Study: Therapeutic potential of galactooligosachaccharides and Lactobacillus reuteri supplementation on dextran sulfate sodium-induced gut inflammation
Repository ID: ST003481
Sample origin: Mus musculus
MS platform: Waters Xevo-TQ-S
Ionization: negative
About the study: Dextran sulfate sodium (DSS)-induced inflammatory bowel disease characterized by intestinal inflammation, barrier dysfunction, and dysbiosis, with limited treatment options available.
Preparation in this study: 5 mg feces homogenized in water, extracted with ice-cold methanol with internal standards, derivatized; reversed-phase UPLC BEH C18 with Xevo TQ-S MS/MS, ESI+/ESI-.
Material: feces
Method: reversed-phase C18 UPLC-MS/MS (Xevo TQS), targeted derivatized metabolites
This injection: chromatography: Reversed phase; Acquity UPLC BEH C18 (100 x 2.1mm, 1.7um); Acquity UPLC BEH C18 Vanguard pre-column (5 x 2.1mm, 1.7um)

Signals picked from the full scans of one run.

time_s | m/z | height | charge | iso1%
307 | 418.900 | 6.9e3 | - | -
307 | 291.140 | 5.6e3 | - | -
311 | 404.100 | 4.2e3 | - | -
319 | 301.900 | 2.0e4 | - | -
319 | 291.140 | 9.5e3 | - | -
322 | 291.140 | 4.8e3 | - | -
322 | 301.900 | 1.9e4 | - | -
335 | 291.140 | 1.2e3 | - | -
337 | 301.900 | 1.8e5 | - | -
344 | 291.140 | 1.8e6 | - | -
348 | 301.900 | 6.3e3 | - | -
355 | 418.900 | 3.2e2 | - | -
355 | 301.900 | 1.6e3 | - | -
356 | 291.140 | 3.9e3 | - | -
356 | 480.100 | 2.5e3 | - | -
356 | 398.100 | 7.8e2 | - | -
